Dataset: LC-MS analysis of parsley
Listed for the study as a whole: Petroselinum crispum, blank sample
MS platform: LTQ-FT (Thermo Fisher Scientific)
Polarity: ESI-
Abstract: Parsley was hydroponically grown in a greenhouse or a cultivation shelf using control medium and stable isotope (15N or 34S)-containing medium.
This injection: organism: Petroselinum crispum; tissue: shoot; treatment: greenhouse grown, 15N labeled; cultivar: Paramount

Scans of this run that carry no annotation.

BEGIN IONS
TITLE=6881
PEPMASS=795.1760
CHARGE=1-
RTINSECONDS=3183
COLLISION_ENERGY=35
475.246 134
576.792 107
605.280 126
619.433 353
620.284 518
621.619 168
632.769 110
634.685 157
661.917 170
674.186 110
706.212 229
710.099 191
720.352 128
736.239 237
748.198 154
751.655 961
752.397 999
773.994 492
END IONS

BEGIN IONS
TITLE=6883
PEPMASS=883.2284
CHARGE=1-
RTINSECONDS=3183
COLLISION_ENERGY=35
291.132 216
367.103 159
839.151 999
END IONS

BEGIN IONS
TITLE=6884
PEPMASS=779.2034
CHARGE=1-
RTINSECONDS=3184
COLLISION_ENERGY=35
563.358 46
564.193 44
617.248 203
635.391 110
677.179 66
691.013 999
717.045 315
734.970 979
761.266 44
END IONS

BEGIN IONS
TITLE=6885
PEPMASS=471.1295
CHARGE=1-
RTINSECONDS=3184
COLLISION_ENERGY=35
307.115 999
325.196 57
427.202 716
453.324 79
END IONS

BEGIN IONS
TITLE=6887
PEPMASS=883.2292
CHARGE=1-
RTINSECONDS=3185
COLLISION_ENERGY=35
291.170 193
367.172 141
839.057 999
END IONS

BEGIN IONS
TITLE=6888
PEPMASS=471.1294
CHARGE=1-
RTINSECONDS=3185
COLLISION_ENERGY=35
307.118 999
325.167 60
427.198 716
453.298 49
END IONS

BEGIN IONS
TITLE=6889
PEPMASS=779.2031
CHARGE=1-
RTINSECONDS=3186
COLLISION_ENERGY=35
564.265 63
617.211 134
635.220 107
676.984 44
690.995 999
717.062 303
734.326 81
734.971 816
761.325 45
END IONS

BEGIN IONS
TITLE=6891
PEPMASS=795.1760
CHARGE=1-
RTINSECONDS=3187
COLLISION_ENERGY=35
291.134 129
325.175 808
545.389 138
562.248 112
581.367 99
584.961 107
621.312 312
633.089 290
707.264 220
709.183 137
735.333 256
747.525 154
751.329 160
753.232 999
765.218 293
767.203 134
775.257 154
779.326 443
END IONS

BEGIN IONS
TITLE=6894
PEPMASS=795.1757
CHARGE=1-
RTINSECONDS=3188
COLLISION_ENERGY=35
325.066 215
527.213 100
563.359 101
617.241 176
620.206 100
621.374 208
632.888 131
633.493 122
689.254 98
702.535 178
709.091 141
712.859 84
721.295 126
735.210 159
752.481 181
753.272 999
765.186 375
779.303 440
END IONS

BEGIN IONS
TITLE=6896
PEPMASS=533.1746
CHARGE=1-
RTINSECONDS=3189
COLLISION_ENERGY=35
225.216 45
227.065 152
228.136 98
253.056 980
254.109 999
271.034 412
272.130 484
279.191 47
280.244 48
331.083 90
332.060 116
403.132 284
404.219 622
491.290 41
END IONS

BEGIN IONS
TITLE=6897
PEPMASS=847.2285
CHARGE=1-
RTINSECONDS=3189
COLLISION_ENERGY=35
804.104 999
830.346 43
END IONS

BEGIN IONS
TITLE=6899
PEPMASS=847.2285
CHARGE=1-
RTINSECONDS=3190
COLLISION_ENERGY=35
804.125 999
829.358 64
END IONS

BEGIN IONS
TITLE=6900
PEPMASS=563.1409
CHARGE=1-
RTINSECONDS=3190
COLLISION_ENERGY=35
269.076 999
431.250 189
END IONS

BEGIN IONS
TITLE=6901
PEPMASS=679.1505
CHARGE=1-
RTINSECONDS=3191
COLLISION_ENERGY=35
502.653 98
503.313 284
602.195 60
603.298 74
617.219 62
618.213 103
619.287 86
635.084 999
636.104 44
637.123 49
646.147 69
647.228 226
660.388 90
661.272 106
END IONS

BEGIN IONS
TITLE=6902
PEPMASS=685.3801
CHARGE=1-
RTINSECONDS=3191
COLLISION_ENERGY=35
477.355 125
522.488 105
523.390 999
END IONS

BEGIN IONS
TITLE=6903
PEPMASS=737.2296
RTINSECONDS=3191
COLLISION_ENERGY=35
619.298 48
692.624 100
693.334 999
719.241 65
END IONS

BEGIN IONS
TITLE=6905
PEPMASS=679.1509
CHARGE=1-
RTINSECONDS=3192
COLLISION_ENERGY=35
501.481 47
502.576 123
503.291 204
601.751 50
603.434 55
616.561 52
617.438 69
618.200 169
619.203 131
634.482 243
635.247 999
636.148 104
637.201 58
646.470 122
647.263 165
660.179 122
661.317 201
END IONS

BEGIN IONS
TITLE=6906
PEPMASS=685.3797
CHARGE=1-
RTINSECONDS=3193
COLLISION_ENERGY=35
477.385 110
522.671 147
523.374 999
END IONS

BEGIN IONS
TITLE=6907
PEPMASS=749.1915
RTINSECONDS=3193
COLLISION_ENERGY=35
284.156 412
299.070 999
449.225 89
523.310 155
561.091 215
575.271 382
579.273 84
587.097 84
588.195 212
593.101 617
659.141 105
661.285 96
701.134 69
703.104 202
705.040 343
706.168 112
707.308 91
731.247 150
END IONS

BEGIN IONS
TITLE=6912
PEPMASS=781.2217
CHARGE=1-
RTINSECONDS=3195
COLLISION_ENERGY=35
587.134 373
605.371 44
617.278 75
693.206 217
737.054 999
739.164 132
END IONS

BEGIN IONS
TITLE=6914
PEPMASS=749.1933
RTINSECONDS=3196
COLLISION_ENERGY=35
284.153 335
299.161 999
449.370 83
523.221 85
561.250 163
575.270 314
579.270 88
588.143 107
593.224 487
605.244 72
606.268 71
687.089 98
701.122 55
703.233 152
704.433 71
705.186 257
706.248 108
731.184 86
END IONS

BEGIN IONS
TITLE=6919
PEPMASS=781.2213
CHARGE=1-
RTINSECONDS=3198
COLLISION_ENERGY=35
587.174 520
605.057 65
617.243 118
693.293 273
719.026 44
721.233 54
736.462 158
737.232 999
739.081 219
END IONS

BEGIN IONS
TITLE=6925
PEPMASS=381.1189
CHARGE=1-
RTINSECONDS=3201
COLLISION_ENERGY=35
118.904 155
168.998 127
177.159 448
181.030 282
236.915 126
257.216 301
268.924 126
279.047 204
292.978 162
295.133 174
297.972 135
301.272 116
319.012 756
337.107 999
344.978 251
361.167 165
363.708 374
366.207 609
END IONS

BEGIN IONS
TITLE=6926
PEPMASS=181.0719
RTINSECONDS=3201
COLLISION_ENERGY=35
59.040 45
71.053 51
84.958 43
88.996 281
100.956 390
112.991 96
118.940 359
130.999 136
143.079 113
148.962 103
160.980 65
163.017 999
END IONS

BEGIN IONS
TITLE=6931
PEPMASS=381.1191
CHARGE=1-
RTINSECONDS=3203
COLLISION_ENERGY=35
129.044 76
169.127 120
176.983 253
201.039 114
204.978 133
243.236 288
246.217 75
255.237 114
277.106 76
296.822 260
304.963 69
315.327 88
319.357 146
321.133 63
337.320 999
353.192 76
361.345 96
363.185 195
END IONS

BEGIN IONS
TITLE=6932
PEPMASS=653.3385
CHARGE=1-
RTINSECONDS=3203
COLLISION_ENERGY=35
476.664 73
477.312 999
591.297 113
609.368 59
635.380 116
END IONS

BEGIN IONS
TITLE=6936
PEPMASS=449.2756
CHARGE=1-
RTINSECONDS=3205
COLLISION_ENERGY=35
287.232 999
431.290 397
END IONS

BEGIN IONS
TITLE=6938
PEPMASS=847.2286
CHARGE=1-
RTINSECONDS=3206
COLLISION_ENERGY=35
803.187 999
828.951 75
829.616 42
END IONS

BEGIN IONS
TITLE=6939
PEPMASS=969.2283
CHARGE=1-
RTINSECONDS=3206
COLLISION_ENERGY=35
367.341 326
575.722 480
580.183 999
675.205 547
719.604 308
739.143 381
748.053 547
759.292 308
765.459 341
793.747 894
806.410 609
879.398 462
909.655 395
924.758 659
937.569 410
947.290 479
950.771 357
951.760 448
END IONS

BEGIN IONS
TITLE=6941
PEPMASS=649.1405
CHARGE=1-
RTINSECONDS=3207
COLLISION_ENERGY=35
313.100 169
473.261 246
573.333 47
587.359 42
588.249 60
589.247 123
605.142 999
606.278 58
607.181 65
617.223 140
631.115 88
END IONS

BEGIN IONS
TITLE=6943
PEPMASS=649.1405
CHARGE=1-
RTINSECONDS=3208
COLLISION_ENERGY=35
297.909 47
313.225 133
314.127 113
473.237 999
474.423 376
487.246 43
574.375 134
587.489 56
588.323 57
589.259 92
590.315 116
606.236 357
608.253 49
617.447 172
618.391 255
631.292 225
632.270 116
END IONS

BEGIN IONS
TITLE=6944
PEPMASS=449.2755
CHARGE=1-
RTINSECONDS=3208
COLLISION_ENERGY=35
269.266 84
287.245 999
431.320 445
END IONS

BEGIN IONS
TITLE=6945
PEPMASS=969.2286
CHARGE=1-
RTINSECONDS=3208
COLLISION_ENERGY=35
291.228 411
443.188 294
491.154 412
493.684 588
531.527 330
564.073 255
575.313 408
605.507 425
665.308 356
667.785 328
683.537 303
788.499 370
824.193 328
847.639 332
877.986 681
880.902 277
908.174 573
925.115 999
END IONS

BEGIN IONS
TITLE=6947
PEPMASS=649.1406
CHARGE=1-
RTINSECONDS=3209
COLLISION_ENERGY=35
313.144 144
473.416 158
573.260 122
588.227 88
589.298 74
605.170 999
606.221 87
607.335 74
617.265 275
631.292 60
END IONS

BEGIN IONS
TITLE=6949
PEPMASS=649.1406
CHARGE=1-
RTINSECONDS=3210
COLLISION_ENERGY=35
313.183 282
314.155 209
315.030 80
473.351 888
474.347 541
570.492 104
573.403 234
574.217 339
587.623 134
590.316 300
605.662 264
606.439 360
608.138 152
617.219 548
618.206 999
628.481 101
631.499 156
632.340 318
END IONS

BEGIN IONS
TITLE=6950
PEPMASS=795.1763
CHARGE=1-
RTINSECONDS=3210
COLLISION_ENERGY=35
561.515 66
563.240 63
619.221 127
651.351 157
675.325 41
735.392 41
751.037 999
763.395 66
776.496 52
777.442 95
END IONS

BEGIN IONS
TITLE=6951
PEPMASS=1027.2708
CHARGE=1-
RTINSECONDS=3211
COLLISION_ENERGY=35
469.267 292
529.035 54
563.288 73
600.365 42
701.184 95
706.403 54
719.084 59
907.015 49
907.699 40
940.932 67
977.232 60
978.952 51
982.012 74
983.158 999
1009.362 234
END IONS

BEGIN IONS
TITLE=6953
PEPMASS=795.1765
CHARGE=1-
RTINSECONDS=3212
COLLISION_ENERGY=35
563.143 161
619.375 92
633.353 72
651.469 189
675.034 69
693.025 90
733.232 78
734.464 45
735.730 50
747.279 74
750.505 309
751.197 999
763.392 76
764.777 47
773.267 95
776.059 65
776.879 84
777.544 92
END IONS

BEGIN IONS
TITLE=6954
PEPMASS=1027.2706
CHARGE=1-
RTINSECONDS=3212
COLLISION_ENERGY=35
469.103 453
520.180 84
545.260 115
615.161 135
701.082 409
761.299 68
777.179 59
842.278 146
850.635 76
851.257 95
862.675 56
897.470 155
937.005 163
939.478 136
947.522 49
982.538 407
983.261 999
1009.726 72
END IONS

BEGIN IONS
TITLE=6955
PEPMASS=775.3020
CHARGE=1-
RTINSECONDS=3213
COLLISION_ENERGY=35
731.304 999
END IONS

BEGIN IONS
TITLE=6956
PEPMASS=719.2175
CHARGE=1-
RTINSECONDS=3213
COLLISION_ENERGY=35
269.183 312
449.300 60
545.133 999
563.264 388
674.241 46
674.998 221
696.586 53
701.225 63
END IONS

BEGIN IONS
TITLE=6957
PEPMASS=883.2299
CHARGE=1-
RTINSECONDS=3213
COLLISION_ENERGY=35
291.167 119
292.305 68
675.300 40
839.499 42
840.142 999
END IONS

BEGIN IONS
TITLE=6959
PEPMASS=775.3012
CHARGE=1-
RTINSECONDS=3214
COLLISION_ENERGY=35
731.233 999
END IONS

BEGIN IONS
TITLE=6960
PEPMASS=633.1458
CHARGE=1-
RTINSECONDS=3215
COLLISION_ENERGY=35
469.299 115
470.209 68
471.287 51
561.179 68
563.200 79
571.151 106
573.266 79
586.309 652
587.379 80
589.137 999
591.304 202
597.281 53
605.315 53
610.685 64
614.663 83
615.346 375
616.888 65
623.789 87
END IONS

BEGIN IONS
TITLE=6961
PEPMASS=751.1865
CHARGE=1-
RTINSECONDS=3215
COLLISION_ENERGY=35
545.237 57
587.228 999
605.168 80
691.160 79
709.214 334
END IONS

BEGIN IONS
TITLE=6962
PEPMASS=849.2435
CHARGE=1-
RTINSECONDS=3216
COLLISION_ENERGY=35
652.660 52
653.263 220
801.170 51
805.267 999
831.100 165
END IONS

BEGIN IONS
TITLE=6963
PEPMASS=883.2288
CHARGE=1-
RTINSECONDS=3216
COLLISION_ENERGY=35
291.181 97
292.175 67
838.806 45
840.201 999
END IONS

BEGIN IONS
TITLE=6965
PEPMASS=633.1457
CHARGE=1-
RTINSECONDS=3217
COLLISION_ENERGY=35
469.025 58
571.334 40
573.208 106
586.403 135
587.357 60
588.576 172
589.249 999
591.248 107
601.100 42
611.069 57
614.323 44
615.290 235
END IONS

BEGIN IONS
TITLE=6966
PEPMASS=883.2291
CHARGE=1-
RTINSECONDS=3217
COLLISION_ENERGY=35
291.179 141
325.219 93
675.204 97
839.155 999
END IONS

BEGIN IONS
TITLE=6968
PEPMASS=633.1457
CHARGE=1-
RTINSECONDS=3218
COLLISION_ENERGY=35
286.259 148
410.055 80
440.366 97
470.150 128
546.145 79
572.213 290
587.214 157
588.799 75
589.685 191
590.305 743
592.211 101
597.947 122
602.400 104
604.383 79
611.571 151
612.304 97
616.136 999
617.681 167
END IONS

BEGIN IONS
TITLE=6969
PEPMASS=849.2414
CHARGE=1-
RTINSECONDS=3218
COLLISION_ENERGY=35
545.197 41
653.251 187
805.273 999
831.249 118
END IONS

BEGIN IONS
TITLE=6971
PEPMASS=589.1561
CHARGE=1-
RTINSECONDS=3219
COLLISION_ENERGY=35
253.070 999
295.110 170
457.073 44
547.090 116
END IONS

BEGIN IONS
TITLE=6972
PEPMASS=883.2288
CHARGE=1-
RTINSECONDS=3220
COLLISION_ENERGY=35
291.089 192
325.136 81
675.257 88
838.607 173
839.252 999
END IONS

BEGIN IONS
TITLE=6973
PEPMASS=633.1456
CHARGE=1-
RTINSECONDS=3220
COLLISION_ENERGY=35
420.873 72
440.339 117
441.180 68
441.994 76
472.311 56
473.337 57
505.574 50
528.440 141
530.246 66
556.194 55
571.343 65
574.277 117
586.993 152
590.141 279
598.159 101
603.960 97
605.690 48
616.300 999
END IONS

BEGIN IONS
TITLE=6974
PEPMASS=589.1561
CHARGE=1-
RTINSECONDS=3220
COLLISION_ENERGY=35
253.085 999
254.139 341
295.065 182
296.107 66
547.124 99
548.101 66
END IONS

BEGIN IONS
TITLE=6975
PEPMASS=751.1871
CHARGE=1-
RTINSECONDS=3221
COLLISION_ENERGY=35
545.286 62
587.172 999
605.257 62
691.153 76
709.215 319
END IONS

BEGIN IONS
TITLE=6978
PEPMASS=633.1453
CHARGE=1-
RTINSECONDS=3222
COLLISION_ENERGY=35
284.097 214
299.106 999
341.162 55
441.241 67
503.060 93
573.349 70
575.140 201
587.207 41
591.283 71
593.189 266
599.411 42
617.081 344
END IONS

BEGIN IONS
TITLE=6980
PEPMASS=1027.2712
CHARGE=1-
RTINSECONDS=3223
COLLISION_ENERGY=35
324.852 47
470.245 245
545.540 72
563.403 206
564.395 78
615.234 137
672.489 66
720.428 52
751.481 41
813.132 72
851.499 91
864.349 88
938.800 70
941.930 109
984.228 999
996.410 45
1006.163 116
1010.462 92
END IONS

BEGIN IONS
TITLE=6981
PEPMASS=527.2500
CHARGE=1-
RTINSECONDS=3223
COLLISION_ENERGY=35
233.226 210
395.242 999
END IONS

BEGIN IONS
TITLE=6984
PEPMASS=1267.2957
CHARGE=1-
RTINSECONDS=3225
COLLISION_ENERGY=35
589.455 95
682.920 119
906.402 162
1007.070 91
1075.717 181
1089.746 85
1095.453 95
1099.885 543
1106.944 413
1141.347 101
1181.348 139
1207.411 221
1217.261 85
1223.055 999
1236.318 74
1237.118 79
1248.561 384
1249.388 320
END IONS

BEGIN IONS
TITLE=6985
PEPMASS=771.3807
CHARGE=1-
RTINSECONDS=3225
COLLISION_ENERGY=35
727.338 999
END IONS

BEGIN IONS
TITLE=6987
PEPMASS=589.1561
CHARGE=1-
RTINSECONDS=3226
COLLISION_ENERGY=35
253.085 999
254.070 933
255.125 689
295.026 163
296.119 169
297.104 166
459.017 92
531.254 70
547.223 77
549.225 258
END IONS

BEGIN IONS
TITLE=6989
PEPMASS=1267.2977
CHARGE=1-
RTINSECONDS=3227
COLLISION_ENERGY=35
569.348 174
589.090 309
848.096 212
946.503 250
991.945 304
1086.308 196
1105.888 486
1107.068 999
1122.362 204
1124.953 250
1140.302 620
1177.271 349
1179.147 486
1217.371 173
1222.257 474
1223.333 257
1235.259 686
1248.494 167
END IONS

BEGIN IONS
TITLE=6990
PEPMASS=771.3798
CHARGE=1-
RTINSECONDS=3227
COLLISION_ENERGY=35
727.377 999
END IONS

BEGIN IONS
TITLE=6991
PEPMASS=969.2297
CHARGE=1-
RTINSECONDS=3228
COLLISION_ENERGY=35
355.800 245
366.950 225
411.016 152
517.269 307
528.233 163
564.164 154
582.486 265
606.368 395
623.401 328
651.325 266
804.015 172
806.220 151
823.607 142
834.137 329
926.091 999
938.426 194
947.940 265
951.646 441
END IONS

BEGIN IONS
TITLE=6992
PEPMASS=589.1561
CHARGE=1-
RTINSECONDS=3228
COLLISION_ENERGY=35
253.077 999
254.053 819
255.164 696
295.032 117
296.108 153
297.091 152
459.037 68
531.135 69
547.385 55
549.090 359
573.269 58
END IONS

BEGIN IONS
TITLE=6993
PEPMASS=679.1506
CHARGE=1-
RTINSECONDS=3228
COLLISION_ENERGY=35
502.419 49
503.364 569
585.361 129
587.142 69
602.334 65
603.259 150
604.988 45
629.397 51
634.492 179
635.187 999
646.215 113
647.235 359
660.529 208
661.379 294
END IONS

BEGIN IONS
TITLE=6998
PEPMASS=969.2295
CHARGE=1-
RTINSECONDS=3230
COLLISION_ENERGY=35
291.182 541
399.305 398
414.186 375
509.892 546
562.142 478
568.309 336
616.249 668
631.509 491
677.184 678
704.274 496
807.813 656
813.832 498
844.752 336
882.260 730
909.006 999
925.915 537
926.646 546
951.425 537
END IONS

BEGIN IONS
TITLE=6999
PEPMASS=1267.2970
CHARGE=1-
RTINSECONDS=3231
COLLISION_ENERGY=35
458.176 125
591.151 672
704.160 176
816.239 117
895.214 125
952.133 473
1058.124 363
1091.326 202
1132.312 199
1141.569 143
1142.501 142
1179.458 999
1188.181 175
1217.890 177
1223.374 369
1224.322 324
1235.640 425
1236.460 333
END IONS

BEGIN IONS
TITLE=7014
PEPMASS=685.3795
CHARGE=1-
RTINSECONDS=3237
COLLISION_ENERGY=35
477.407 116
523.290 999
END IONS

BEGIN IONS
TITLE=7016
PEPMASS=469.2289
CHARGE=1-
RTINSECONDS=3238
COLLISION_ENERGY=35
424.333 999
END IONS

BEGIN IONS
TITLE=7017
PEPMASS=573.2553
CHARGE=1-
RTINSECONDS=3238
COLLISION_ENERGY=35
455.268 90
473.151 64
513.299 153
526.808 96
529.113 999
537.143 90
554.704 88
555.348 184
END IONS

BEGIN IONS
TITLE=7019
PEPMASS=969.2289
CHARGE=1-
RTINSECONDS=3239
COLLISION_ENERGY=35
291.165 408
418.122 254
449.273 157
463.463 275
579.224 224
631.182 175
658.239 219
661.380 157
777.210 205
788.230 157
824.940 185
871.139 166
881.348 335
888.849 172
906.419 227
924.920 547
938.589 197
950.938 999
END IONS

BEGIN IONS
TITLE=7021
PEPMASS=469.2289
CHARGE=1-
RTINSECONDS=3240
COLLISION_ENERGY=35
424.313 999
END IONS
